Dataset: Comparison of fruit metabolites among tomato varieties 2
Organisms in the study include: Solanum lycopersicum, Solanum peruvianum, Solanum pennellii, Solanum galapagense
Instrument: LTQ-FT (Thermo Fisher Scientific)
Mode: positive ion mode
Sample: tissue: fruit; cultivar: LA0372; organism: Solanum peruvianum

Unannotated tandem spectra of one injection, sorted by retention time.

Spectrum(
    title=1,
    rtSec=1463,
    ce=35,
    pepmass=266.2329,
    mass_to_charge=[237.960, 257.906, 201.995, 222.283, 174.131, 166.057, 249.080, 175.132, 195.032, 167.197, 223.169, 203.069, 251.133, 239.145, 242.860, 178.138, 224.266, 137.970],
    int=[100, 92, 67, 20, 15, 10, 8, 5, 5, 4, 4, 4, 3, 3, 2, 2, 2, 1]
)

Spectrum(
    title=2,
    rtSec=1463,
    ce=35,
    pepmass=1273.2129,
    mass_to_charge=[1207.940, 1206.473, 1189.233, 1255.421, 1076.821, 748.253, 1161.398, 616.860, 1187.475, 930.089, 1247.694, 1032.311, 1246.916, 1179.862, 1163.382, 615.425, 947.691, 1216.635],
    int=[100, 52, 48, 47, 20, 20, 17, 16, 16, 15, 14, 9, 9, 8, 8, 8, 8, 7]
)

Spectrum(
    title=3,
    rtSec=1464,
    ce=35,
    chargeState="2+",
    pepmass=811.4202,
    mass_to_charge=[736.739, 680.254, 737.432, 1165.495, 666.322, 788.354, 680.972, 722.930, 793.585, 1222.527, 788.987, 1164.465, 1066.439, 1166.579, 1065.416, 727.763, 995.516, 1223.591],
    int=[100, 63, 57, 24, 19, 19, 19, 17, 11, 9, 9, 9, 8, 6, 6, 5, 5, 5]
)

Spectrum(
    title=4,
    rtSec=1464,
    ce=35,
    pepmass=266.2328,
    mass_to_charge=[257.964, 238.036, 202.091, 222.108, 173.973, 166.177, 223.188, 167.114, 203.175, 238.999, 227.790, 179.075, 194.847, 226.786, 235.041, 249.135, 136.004, 216.177],
    int=[100, 81, 43, 16, 12, 8, 7, 7, 5, 3, 3, 2, 2, 2, 2, 1, 1, 1]
)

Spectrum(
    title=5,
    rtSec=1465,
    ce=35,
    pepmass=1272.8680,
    mass_to_charge=[1188.875, 1210.871, 1243.491, 1110.029, 1178.540, 1176.780, 1092.146, 1193.502, 941.833, 1189.748, 565.381, 478.187, 1227.610, 636.849, 783.134],
    int=[100, 39, 31, 29, 17, 16, 11, 10, 9, 8, 8, 7, 5, 4, 3]
)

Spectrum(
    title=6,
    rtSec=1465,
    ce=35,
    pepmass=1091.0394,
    mass_to_charge=[908.881, 1054.733, 910.984, 377.305, 566.315, 1071.861, 766.407, 584.524, 429.204, 602.545, 583.518, 747.419, 890.399, 920.035],
    int=[100, 58, 58, 54, 31, 28, 21, 20, 19, 15, 12, 10, 9, 6]
)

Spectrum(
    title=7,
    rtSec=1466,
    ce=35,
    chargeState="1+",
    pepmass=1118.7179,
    mass_to_charge=[971.606, 956.547, 1100.591, 610.105, 852.519, 779.464, 983.996, 1101.997, 607.097, 1057.970, 714.390, 795.374],
    int=[100, 60, 55, 53, 41, 33, 32, 27, 22, 16, 15, 5]
)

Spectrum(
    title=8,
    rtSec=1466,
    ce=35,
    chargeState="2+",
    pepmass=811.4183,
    mass_to_charge=[736.928, 680.567, 788.426, 1165.528, 722.965, 666.465, 1222.538, 679.866, 794.029, 789.123, 728.162, 1066.577, 793.369, 1164.429, 737.891, 1166.542, 665.730, 1065.554],
    int=[100, 43, 15, 14, 13, 9, 8, 7, 7, 6, 6, 5, 5, 5, 4, 3, 3, 3]
)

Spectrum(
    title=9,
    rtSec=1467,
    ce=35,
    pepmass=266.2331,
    mass_to_charge=[257.968, 237.957, 202.080, 249.225, 222.166, 166.156, 223.104, 173.969, 238.974, 167.070, 194.996, 225.052, 203.117, 251.110, 174.984, 138.137, 250.164, 252.193],
    int=[100, 91, 47, 24, 16, 11, 9, 8, 7, 6, 6, 5, 5, 4, 4, 2, 2, 2]
)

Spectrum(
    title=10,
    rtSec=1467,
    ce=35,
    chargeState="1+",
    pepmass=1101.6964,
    mass_to_charge=[666.233, 665.213, 1084.521, 1044.289, 648.337, 647.248, 485.570, 486.389, 893.444, 608.476, 971.293, 989.699, 1074.409, 487.287, 892.026, 607.257, 339.106, 834.604],
    int=[100, 49, 42, 29, 25, 17, 12, 12, 12, 9, 8, 7, 6, 6, 6, 5, 5, 5]
)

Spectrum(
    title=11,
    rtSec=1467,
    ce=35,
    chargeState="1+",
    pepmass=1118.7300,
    mass_to_charge=[759.822, 363.868, 548.188, 1100.283, 697.282, 1082.286, 318.081, 986.913, 924.297],
    int=[100, 89, 60, 57, 49, 48, 46, 36, 29]
)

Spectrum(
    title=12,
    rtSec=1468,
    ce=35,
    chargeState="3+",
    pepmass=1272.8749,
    mass_to_charge=[1449.050, 1426.593, 1783.027, 1188.966, 1243.436, 1447.095, 1430.203, 1698.961, 1755.041, 1592.190, 1304.597, 1722.010, 1452.949, 1785.178, 1462.340, 1412.844, 1186.773, 1599.635],
    int=[100, 31, 29, 28, 27, 26, 15, 12, 11, 8, 8, 7, 6, 6, 5, 5, 5, 5]
)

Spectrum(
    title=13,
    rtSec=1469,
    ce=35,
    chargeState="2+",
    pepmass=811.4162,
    mass_to_charge=[736.958, 680.303, 788.496, 1165.558, 666.185, 681.051, 723.007, 793.695, 1222.460, 1164.634, 1066.418, 737.931, 802.092, 1166.474, 728.453, 995.485, 666.886, 1065.452],
    int=[100, 39, 20, 13, 12, 10, 9, 8, 7, 6, 5, 4, 4, 4, 4, 3, 3, 3]
)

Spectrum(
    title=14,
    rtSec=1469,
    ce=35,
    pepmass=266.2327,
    mass_to_charge=[257.941, 238.056, 202.026, 222.050, 249.122, 256.832, 166.055, 248.039, 167.157, 223.107, 174.044, 195.112, 239.149, 207.090, 203.069, 225.256, 208.245, 220.930],
    int=[100, 87, 49, 19, 16, 15, 13, 8, 7, 6, 4, 4, 4, 3, 2, 2, 2, 2]
)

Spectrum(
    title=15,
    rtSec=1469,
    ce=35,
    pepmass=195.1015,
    mass_to_charge=[180.086, 165.167, 164.142, 138.120, 163.069, 150.142, 135.062, 133.073],
    int=[100, 11, 11, 10, 9, 5, 4, 2]
)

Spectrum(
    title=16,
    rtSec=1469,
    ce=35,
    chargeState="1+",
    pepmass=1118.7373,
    mass_to_charge=[1077.880, 723.644, 458.215, 940.466, 666.275, 776.654],
    int=[100, 22, 13, 8, 6, 6]
)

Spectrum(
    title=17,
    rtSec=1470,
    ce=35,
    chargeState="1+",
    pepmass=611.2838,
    mass_to_charge=[450.306, 399.357, 398.311, 449.242, 579.360, 593.391, 397.222, 448.331, 438.186, 196.147, 437.144, 195.090, 369.250, 367.236, 370.244, 366.260, 553.418, 368.408],
    int=[100, 84, 65, 61, 45, 41, 35, 20, 11, 11, 11, 11, 11, 10, 9, 7, 7, 7]
)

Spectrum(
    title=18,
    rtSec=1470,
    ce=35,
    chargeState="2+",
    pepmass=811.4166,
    mass_to_charge=[737.071, 680.298, 788.491, 736.459, 1165.513, 666.338, 722.859, 681.049, 1222.597, 794.095, 1166.482, 801.996, 1164.503, 1066.540, 995.549, 1065.661, 728.184, 723.591],
    int=[100, 51, 21, 21, 18, 16, 15, 11, 9, 9, 7, 7, 6, 6, 5, 5, 3, 3]
)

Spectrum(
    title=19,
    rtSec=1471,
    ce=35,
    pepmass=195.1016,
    mass_to_charge=[180.064, 164.126, 165.120, 163.113, 138.100, 150.108, 137.174, 105.104],
    int=[100, 12, 10, 8, 8, 5, 2, 2]
)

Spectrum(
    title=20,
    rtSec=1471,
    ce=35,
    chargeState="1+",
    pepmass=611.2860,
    mass_to_charge=[450.195, 399.271, 449.255, 398.248, 593.374, 397.206, 579.427, 448.254, 367.196, 195.087, 438.291, 578.734, 370.248, 196.127, 366.217, 437.294, 369.148, 236.221],
    int=[100, 81, 67, 60, 40, 36, 35, 19, 13, 12, 11, 10, 9, 9, 8, 8, 7, 7]
)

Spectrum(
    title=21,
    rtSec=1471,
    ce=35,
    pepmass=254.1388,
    mass_to_charge=[237.052, 236.125, 209.013, 213.105, 232.293, 245.769, 219.212, 160.142, 198.201, 218.121, 184.012, 178.157, 245.142, 152.117, 238.101, 230.870, 156.159, 133.147],
    int=[100, 71, 54, 37, 25, 23, 23, 22, 21, 20, 14, 13, 12, 11, 10, 9, 9, 9]
)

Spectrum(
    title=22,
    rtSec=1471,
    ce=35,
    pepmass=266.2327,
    mass_to_charge=[238.007, 257.965, 202.039, 222.168, 223.074, 166.076, 249.257, 173.995, 195.209, 203.201, 138.106, 167.205, 247.960, 182.235, 242.878, 220.937, 238.906, 122.902],
    int=[100, 91, 72, 18, 16, 11, 9, 7, 6, 5, 5, 4, 3, 2, 2, 2, 2, 2]
)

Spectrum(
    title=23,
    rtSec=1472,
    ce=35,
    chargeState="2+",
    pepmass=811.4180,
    mass_to_charge=[736.800, 680.203, 737.538, 788.292, 1165.505, 666.322, 722.750, 793.570, 680.952, 1222.512, 1066.384, 788.942, 1164.530, 1166.542, 727.942, 794.477, 801.946, 723.449],
    int=[100, 48, 24, 21, 19, 13, 13, 11, 10, 8, 8, 8, 7, 6, 5, 5, 4, 4]
)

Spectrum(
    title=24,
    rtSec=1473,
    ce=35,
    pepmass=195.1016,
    mass_to_charge=[180.079, 164.087, 165.139, 138.091, 163.093, 135.097, 150.110, 133.097, 137.124, 151.920],
    int=[100, 11, 10, 9, 7, 4, 4, 1, 1, 1]
)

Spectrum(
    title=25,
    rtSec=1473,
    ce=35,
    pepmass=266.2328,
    mass_to_charge=[257.842, 237.966, 249.242, 202.071, 222.081, 166.112, 174.009, 222.957, 175.226, 239.055, 230.039, 220.108, 138.107, 243.179, 167.085, 203.115, 258.739, 205.905],
    int=[100, 67, 33, 33, 14, 8, 6, 5, 3, 3, 3, 3, 2, 2, 2, 2, 2, 1]
)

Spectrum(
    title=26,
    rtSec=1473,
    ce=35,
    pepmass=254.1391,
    mass_to_charge=[209.128, 236.185, 213.135, 245.261, 237.194, 231.230, 177.125, 151.984, 207.978, 210.096, 219.176, 151.178, 239.196, 140.085, 170.113, 207.001, 194.062, 222.000],
    int=[100, 88, 74, 64, 52, 37, 32, 28, 21, 20, 19, 16, 16, 15, 14, 14, 13, 10]
)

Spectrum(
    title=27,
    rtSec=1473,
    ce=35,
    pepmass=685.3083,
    mass_to_charge=[667.291, 553.467, 649.293, 275.265, 522.723, 550.842, 429.875, 419.403, 308.183, 639.424, 343.165, 590.103, 604.378, 594.795, 303.094, 554.598, 325.091, 491.074],
    int=[100, 61, 61, 58, 42, 38, 36, 32, 27, 25, 24, 23, 23, 22, 21, 21, 19, 19]
)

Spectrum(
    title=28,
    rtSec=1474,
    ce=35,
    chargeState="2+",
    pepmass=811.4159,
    mass_to_charge=[736.915, 680.391, 788.359, 1165.544, 722.783, 666.240, 793.528, 1222.545, 1066.518, 1166.542, 1164.444, 737.904, 728.160, 1065.433, 794.519, 789.003, 802.070, 681.499],
    int=[100, 56, 14, 14, 10, 10, 8, 8, 7, 7, 6, 6, 5, 4, 3, 3, 3, 3]
)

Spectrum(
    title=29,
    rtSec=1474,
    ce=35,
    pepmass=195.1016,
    mass_to_charge=[180.106, 164.090, 138.181, 163.107, 150.088, 135.165, 133.107],
    int=[100, 11, 9, 6, 5, 4, 1]
)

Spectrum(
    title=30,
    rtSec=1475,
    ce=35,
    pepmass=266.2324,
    mass_to_charge=[238.046, 201.989, 222.197, 249.096, 165.991, 167.031, 223.145, 174.155, 175.100, 248.233, 225.191, 137.989, 119.136, 196.972, 194.912, 238.957, 202.979, 207.835],
    int=[100, 58, 19, 16, 15, 12, 8, 7, 5, 5, 4, 3, 2, 2, 2, 2, 2, 2]
)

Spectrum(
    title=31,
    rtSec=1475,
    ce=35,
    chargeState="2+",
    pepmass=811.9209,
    mass_to_charge=[737.436, 680.989, 736.607, 680.385, 789.067, 666.758, 723.273, 1166.491, 1165.517, 794.022, 1223.537, 802.725, 1222.642, 1164.419, 728.263, 1066.486, 1067.560, 738.391],
    int=[100, 32, 32, 32, 24, 18, 15, 14, 12, 11, 7, 6, 6, 5, 4, 4, 4, 4]
)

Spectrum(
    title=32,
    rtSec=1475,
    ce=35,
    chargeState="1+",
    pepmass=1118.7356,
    mass_to_charge=[1086.214, 795.197, 924.286, 727.185, 814.022, 776.405, 623.033, 971.736, 938.600],
    int=[100, 57, 56, 56, 51, 43, 36, 31, 21]
)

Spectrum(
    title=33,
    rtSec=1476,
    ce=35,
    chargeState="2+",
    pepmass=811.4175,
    mass_to_charge=[736.768, 680.251, 737.543, 788.358, 1165.579, 666.238, 680.914, 1164.744, 793.726, 722.781, 789.120, 1066.485, 1222.444, 723.458, 728.463, 1166.570, 802.357, 995.532],
    int=[100, 48, 34, 21, 20, 14, 13, 12, 11, 10, 10, 10, 9, 8, 7, 6, 4, 4]
)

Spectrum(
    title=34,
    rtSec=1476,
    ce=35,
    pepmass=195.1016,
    mass_to_charge=[180.082, 138.104, 164.128, 163.106, 165.200, 135.064, 150.137, 133.179, 105.094, 148.085],
    int=[100, 14, 11, 8, 7, 5, 5, 2, 1, 1]
)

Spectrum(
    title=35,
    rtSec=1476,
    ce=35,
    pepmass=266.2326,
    mass_to_charge=[257.795, 238.055, 202.106, 222.247, 166.034, 248.262, 174.124, 167.000, 223.148, 225.209, 249.152, 194.964, 239.124, 203.032, 123.132, 138.146, 251.116, 220.821],
    int=[100, 95, 73, 20, 10, 9, 8, 8, 8, 7, 6, 4, 4, 4, 3, 3, 3, 2]
)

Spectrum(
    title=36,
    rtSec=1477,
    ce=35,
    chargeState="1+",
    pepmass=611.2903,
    mass_to_charge=[450.240, 399.262, 449.234, 398.283, 579.308, 397.257, 593.341, 448.218, 438.240, 195.111, 196.109, 367.261, 366.257, 437.168, 236.218, 370.290, 553.253, 369.206],
    int=[100, 84, 68, 65, 51, 37, 30, 17, 12, 12, 11, 11, 10, 9, 8, 8, 7, 7]
)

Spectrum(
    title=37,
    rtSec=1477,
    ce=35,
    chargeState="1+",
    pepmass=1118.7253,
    mass_to_charge=[937.836, 956.410, 1086.517, 663.254, 758.751, 1060.618, 1072.516, 773.693, 806.393, 908.503],
    int=[100, 74, 49, 39, 31, 28, 22, 19, 17, 11]
)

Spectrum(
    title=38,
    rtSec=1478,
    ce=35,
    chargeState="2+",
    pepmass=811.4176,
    mass_to_charge=[736.784, 680.268, 737.506, 788.505, 1165.578, 722.979, 666.167, 681.054, 1066.492, 793.954, 1164.661, 793.323, 1222.517, 1166.589, 666.865, 802.074, 1065.437, 995.465],
    int=[100, 53, 38, 27, 18, 16, 13, 12, 10, 10, 9, 9, 9, 6, 6, 6, 5, 4]
)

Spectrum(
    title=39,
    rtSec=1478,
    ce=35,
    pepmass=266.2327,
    mass_to_charge=[237.945, 202.030, 258.240, 166.135, 222.240, 249.046, 174.134, 223.093, 238.999, 220.219, 225.166, 251.116, 203.081, 137.994, 248.261, 195.165, 221.068, 184.178],
    int=[100, 51, 47, 10, 9, 9, 6, 5, 5, 5, 4, 4, 4, 3, 3, 3, 3, 2]
)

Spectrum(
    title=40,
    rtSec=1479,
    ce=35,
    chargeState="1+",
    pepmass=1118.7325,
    mass_to_charge=[1085.740, 407.916, 793.363, 950.726, 956.069, 602.526, 1088.512, 482.348, 858.474],
    int=[100, 81, 79, 65, 64, 52, 42, 32, 18]
)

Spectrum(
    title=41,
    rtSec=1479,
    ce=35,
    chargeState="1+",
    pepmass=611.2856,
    mass_to_charge=[450.316, 399.348, 398.277, 449.275, 579.379, 593.338, 397.240, 448.308, 195.184, 367.194, 438.177, 369.195, 437.152, 196.077, 594.303, 237.230, 553.409, 366.306],
    int=[100, 80, 71, 63, 44, 39, 36, 18, 13, 11, 10, 10, 10, 8, 8, 8, 7, 7]
)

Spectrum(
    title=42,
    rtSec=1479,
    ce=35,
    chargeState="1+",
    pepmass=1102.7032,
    mass_to_charge=[666.353, 665.149, 1084.630, 648.347, 647.313, 1044.497, 892.357, 486.291, 485.413, 607.334, 608.327, 971.401, 893.391, 989.548, 876.419, 487.431, 339.292, 535.978],
    int=[100, 56, 40, 28, 26, 20, 19, 18, 18, 14, 13, 11, 9, 8, 8, 7, 6, 6]
)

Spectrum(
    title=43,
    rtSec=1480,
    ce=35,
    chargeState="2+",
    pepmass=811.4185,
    mass_to_charge=[736.794, 680.587, 737.503, 788.776, 1165.534, 722.963, 679.978, 666.180, 793.715, 1164.503, 1222.482, 728.094, 1166.513, 1066.456, 788.138, 667.057, 1065.411, 995.429],
    int=[100, 60, 38, 23, 22, 17, 17, 16, 13, 11, 9, 8, 7, 6, 6, 6, 5, 4]
)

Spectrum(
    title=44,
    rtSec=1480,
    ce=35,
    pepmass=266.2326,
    mass_to_charge=[237.943, 257.904, 201.898, 222.027, 167.045, 165.997, 174.035, 223.037, 138.084, 239.079, 203.049, 195.108, 224.910, 251.034, 120.130, 234.033, 192.153, 230.213],
    int=[100, 66, 50, 11, 8, 8, 7, 4, 4, 3, 2, 2, 2, 2, 2, 1, 1, 1]
)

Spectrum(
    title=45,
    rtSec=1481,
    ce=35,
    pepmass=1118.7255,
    mass_to_charge=[794.352, 956.606, 470.238, 938.261, 760.086, 682.375, 571.209, 541.046, 1086.571, 1062.058, 1082.718, 1020.333, 957.280],
    int=[100, 63, 56, 49, 37, 31, 27, 25, 24, 24, 23, 20, 13]
)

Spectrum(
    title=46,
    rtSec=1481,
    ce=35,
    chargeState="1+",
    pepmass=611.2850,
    mass_to_charge=[450.206, 399.255, 449.210, 398.228, 579.237, 593.293, 397.216, 448.149, 438.176, 367.269, 195.151, 366.214, 437.189, 370.310, 196.143, 369.239, 553.251, 523.277],
    int=[100, 91, 62, 59, 50, 37, 30, 16, 14, 12, 11, 10, 9, 9, 8, 8, 8, 7]
)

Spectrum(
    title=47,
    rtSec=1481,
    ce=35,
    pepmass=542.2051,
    mass_to_charge=[510.580, 526.615, 492.356, 491.651, 523.100, 498.366, 499.243, 525.350, 509.868, 482.536, 460.928, 524.155, 519.853, 490.069, 363.728, 483.367, 505.210, 480.136],
    int=[100, 99, 83, 67, 48, 43, 28, 23, 23, 22, 20, 18, 13, 13, 12, 12, 11, 11]
)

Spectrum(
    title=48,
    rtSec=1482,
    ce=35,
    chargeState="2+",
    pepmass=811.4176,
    mass_to_charge=[736.819, 680.627, 737.535, 788.505, 1165.525, 793.595, 679.916, 723.038, 1164.659, 666.605, 1066.503, 1166.489, 728.137, 1222.492, 665.950, 802.178, 794.487, 995.463],
    int=[100, 53, 27, 20, 18, 14, 12, 12, 10, 8, 8, 7, 7, 6, 5, 4, 4, 4]
)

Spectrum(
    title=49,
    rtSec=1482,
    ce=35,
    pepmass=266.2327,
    mass_to_charge=[237.957, 202.055, 258.284, 222.146, 166.096, 167.162, 174.067, 249.083, 223.037, 239.019, 123.165, 203.014, 138.098, 248.145, 225.099, 220.252, 136.132, 236.005],
    int=[100, 52, 38, 18, 13, 8, 7, 6, 6, 5, 3, 3, 2, 2, 2, 2, 2, 2]
)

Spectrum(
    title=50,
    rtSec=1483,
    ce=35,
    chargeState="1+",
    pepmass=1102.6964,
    mass_to_charge=[666.219, 665.250, 1084.528, 648.342, 647.257, 1044.516, 485.238, 486.268, 1043.908, 989.264, 892.149, 607.583, 971.453, 835.166, 536.353, 745.345, 504.239, 340.293],
    int=[100, 80, 65, 43, 28, 27, 22, 17, 8, 8, 7, 6, 5, 5, 5, 5, 5, 5]
)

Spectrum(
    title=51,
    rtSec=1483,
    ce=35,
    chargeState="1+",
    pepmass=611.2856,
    mass_to_charge=[450.214, 399.269, 449.302, 398.266, 579.331, 397.247, 593.317, 448.260, 195.066, 367.271, 438.300, 437.192, 196.051, 523.247, 553.347, 366.184, 594.280, 370.301],
    int=[100, 84, 66, 55, 44, 44, 41, 23, 13, 13, 12, 10, 10, 9, 8, 8, 8, 7]
)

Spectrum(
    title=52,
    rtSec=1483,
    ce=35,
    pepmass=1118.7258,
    mass_to_charge=[956.495, 887.657, 925.180, 689.309, 912.248, 765.383, 909.110, 824.411, 932.464, 484.679, 859.164, 620.403, 314.239, 667.464, 646.536, 1091.712],
    int=[100, 82, 80, 71, 62, 61, 51, 51, 50, 46, 41, 32, 16, 13, 12, 12]
)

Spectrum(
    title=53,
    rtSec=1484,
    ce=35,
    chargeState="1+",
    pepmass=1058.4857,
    mass_to_charge=[440.338, 602.416, 926.395, 422.388, 896.412, 764.486, 734.416],
    int=[100, 21, 15, 12, 2, 1, 1]
)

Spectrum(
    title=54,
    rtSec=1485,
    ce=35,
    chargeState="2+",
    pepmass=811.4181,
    mass_to_charge=[736.781, 680.262, 737.437, 788.512, 722.924, 1165.531, 666.538, 680.978, 1164.516, 1222.519, 793.396, 794.140, 1066.420, 1065.528, 1166.519, 728.574, 995.452, 802.153],
    int=[100, 45, 32, 23, 18, 17, 14, 13, 10, 7, 6, 6, 6, 5, 5, 5, 4, 4]
)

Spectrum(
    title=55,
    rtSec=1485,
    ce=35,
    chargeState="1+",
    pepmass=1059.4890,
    mass_to_charge=[440.323, 441.280, 603.359, 602.364, 927.541, 422.238, 423.369, 926.469, 896.277, 897.728, 765.407, 764.449, 601.670, 969.033, 872.630],
    int=[100, 85, 21, 14, 14, 13, 9, 5, 5, 4, 3, 2, 2, 1, 1]
)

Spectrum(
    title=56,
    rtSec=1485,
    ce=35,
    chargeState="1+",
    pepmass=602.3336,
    mass_to_charge=[440.295, 441.385, 255.228, 422.420, 423.381, 173.225, 185.084, 256.217, 314.274, 227.255, 449.298, 584.285, 549.014],
    int=[100, 26, 15, 12, 4, 2, 2, 1, 1, 1, 1, 1, 1]
)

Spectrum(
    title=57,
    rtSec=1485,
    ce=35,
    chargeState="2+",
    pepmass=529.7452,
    mass_to_charge=[511.317, 512.314, 475.042, 513.314, 502.734, 347.496, 384.186, 370.419, 493.129, 407.233, 245.265, 521.127, 440.213, 306.089, 348.310, 510.258, 441.242, 291.185],
    int=[100, 32, 26, 23, 22, 21, 21, 20, 19, 19, 18, 17, 15, 15, 13, 13, 12, 11]
)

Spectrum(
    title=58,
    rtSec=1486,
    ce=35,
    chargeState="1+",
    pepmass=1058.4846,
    mass_to_charge=[440.302, 602.339, 422.317, 926.518, 764.366, 895.751, 896.497],
    int=[100, 18, 13, 11, 2, 2, 1]
)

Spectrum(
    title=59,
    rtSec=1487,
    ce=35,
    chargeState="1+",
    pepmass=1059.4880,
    mass_to_charge=[440.335, 441.397, 603.325, 602.358, 422.299, 423.375, 927.406, 926.403, 765.436, 897.318, 896.171, 764.574, 734.464],
    int=[100, 56, 16, 13, 11, 9, 9, 7, 2, 2, 2, 1, 1]
)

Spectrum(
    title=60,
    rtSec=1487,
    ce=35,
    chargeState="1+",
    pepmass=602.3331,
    mass_to_charge=[440.351, 441.442, 422.279, 255.298, 423.185, 173.217, 199.254, 213.090, 227.073, 204.179, 200.137],
    int=[100, 25, 14, 13, 5, 3, 3, 1, 1, 1, 1]
)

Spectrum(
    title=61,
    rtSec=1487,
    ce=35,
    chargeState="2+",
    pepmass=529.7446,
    mass_to_charge=[511.146, 512.227, 470.793, 493.070, 480.122, 507.392, 336.345, 485.922, 656.066, 590.524, 377.066, 431.286, 355.325, 283.057, 504.714, 332.011, 696.328, 422.240],
    int=[100, 59, 43, 30, 30, 27, 25, 25, 22, 22, 19, 18, 18, 14, 14, 14, 12, 11]
)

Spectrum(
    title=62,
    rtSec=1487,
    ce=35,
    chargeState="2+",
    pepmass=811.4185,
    mass_to_charge=[736.946, 680.245, 788.531, 723.013, 1165.483, 666.534, 681.034, 793.760, 1222.542, 1164.489, 1066.455, 728.046, 737.906, 1065.475, 1166.519, 1221.484, 794.602, 671.725],
    int=[100, 40, 19, 16, 16, 14, 12, 11, 6, 6, 6, 6, 6, 4, 4, 3, 3, 2]
)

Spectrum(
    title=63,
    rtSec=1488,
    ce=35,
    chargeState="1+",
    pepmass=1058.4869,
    mass_to_charge=[440.324, 602.409, 926.469, 422.342, 764.407, 896.435, 734.472],
    int=[100, 19, 12, 11, 3, 1, 1]
)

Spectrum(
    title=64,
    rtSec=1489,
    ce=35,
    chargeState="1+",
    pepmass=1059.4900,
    mass_to_charge=[440.284, 441.378, 603.451, 927.419, 602.398, 422.352, 423.345, 926.472, 897.178, 765.423, 734.371, 585.659, 735.690, 572.507],
    int=[100, 89, 29, 17, 17, 13, 11, 8, 7, 5, 2, 1, 1, 1]
)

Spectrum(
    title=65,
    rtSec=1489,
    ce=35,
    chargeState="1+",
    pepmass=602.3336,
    mass_to_charge=[440.322, 441.297, 422.320, 423.401, 213.084, 173.103, 314.295, 530.699, 192.210],
    int=[100, 27, 14, 3, 3, 2, 1, 1, 1]
)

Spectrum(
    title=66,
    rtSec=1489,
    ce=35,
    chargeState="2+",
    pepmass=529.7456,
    mass_to_charge=[511.284, 477.967, 512.289, 474.370, 485.433, 349.576, 749.905, 430.125, 479.970, 438.650, 368.877, 448.854, 471.975, 415.833, 785.568, 483.373, 484.368, 493.307],
    int=[100, 94, 68, 59, 59, 47, 41, 41, 36, 28, 25, 23, 22, 22, 22, 21, 21, 21]
)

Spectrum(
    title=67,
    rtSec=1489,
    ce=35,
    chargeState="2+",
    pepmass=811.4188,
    mass_to_charge=[736.981, 680.366, 788.501, 1165.515, 666.399, 793.723, 722.920, 1222.540, 727.990, 1164.476, 802.145, 1166.665, 1066.409, 681.482, 1065.604, 665.706, 1223.580, 995.563],
    int=[100, 52, 17, 14, 11, 11, 10, 7, 7, 6, 5, 5, 5, 4, 3, 3, 2, 2]
)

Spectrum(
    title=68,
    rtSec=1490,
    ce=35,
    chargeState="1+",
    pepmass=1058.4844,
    mass_to_charge=[440.301, 602.358, 926.325, 422.315, 764.415, 896.356, 734.199],
    int=[100, 20, 13, 9, 3, 2, 1]
)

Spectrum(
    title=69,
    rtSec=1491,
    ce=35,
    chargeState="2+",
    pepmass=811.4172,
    mass_to_charge=[737.128, 680.220, 736.486, 1165.504, 788.292, 666.282, 680.974, 793.663, 722.782, 1222.550, 789.010, 1166.505, 1066.440, 728.008, 1164.504, 802.053, 1065.462, 1067.473],
    int=[100, 47, 23, 21, 18, 15, 14, 13, 12, 9, 8, 7, 6, 6, 6, 5, 5, 4]
)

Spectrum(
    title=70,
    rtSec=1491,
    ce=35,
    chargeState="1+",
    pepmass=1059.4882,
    mass_to_charge=[441.399, 440.329, 927.490, 603.332, 422.477, 602.306, 423.392, 999.148, 1015.363, 926.167, 896.673, 764.237, 897.433, 765.365, 999.829, 588.241],
    int=[100, 95, 30, 21, 15, 12, 7, 3, 3, 3, 2, 2, 2, 2, 2, 1]
)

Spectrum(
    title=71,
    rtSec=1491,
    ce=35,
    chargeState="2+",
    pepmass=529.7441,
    mass_to_charge=[511.268, 520.506, 238.242, 484.405, 449.910, 732.180, 467.226, 494.451, 485.083, 466.416, 379.353, 279.209, 432.938, 313.430, 630.550, 493.310, 367.224, 512.222],
    int=[100, 48, 31, 27, 25, 23, 22, 21, 20, 19, 19, 17, 16, 16, 15, 15, 15, 14]
)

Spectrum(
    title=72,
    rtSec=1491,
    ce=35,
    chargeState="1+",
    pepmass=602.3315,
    mass_to_charge=[440.279, 441.315, 255.287, 422.335, 584.399, 423.305, 199.132, 482.246, 521.142, 314.345, 256.292, 227.213, 190.182, 548.942, 567.349, 174.191, 535.168, 173.203],
    int=[100, 24, 16, 15, 6, 3, 3, 2, 2, 2, 2, 2, 2, 2, 1, 1, 1, 1]
)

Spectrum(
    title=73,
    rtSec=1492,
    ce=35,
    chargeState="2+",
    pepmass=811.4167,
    mass_to_charge=[736.747, 680.235, 737.439, 788.476, 666.402, 1165.536, 681.011, 722.799, 1164.500, 1065.573, 793.966, 1222.525, 723.591, 1066.526, 727.755, 1166.440, 995.554, 728.385],
    int=[100, 63, 41, 29, 24, 24, 19, 13, 9, 8, 8, 8, 7, 7, 6, 6, 5, 4]
)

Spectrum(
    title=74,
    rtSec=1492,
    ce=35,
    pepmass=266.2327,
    mass_to_charge=[257.864, 237.941, 201.947, 222.152, 174.021, 167.021, 165.976, 203.001, 223.069, 238.944, 251.126, 118.981, 248.226, 225.139, 175.027, 181.162, 136.150, 184.159],
    int=[100, 88, 56, 25, 11, 10, 8, 7, 5, 5, 4, 4, 4, 4, 3, 2, 2, 2]
)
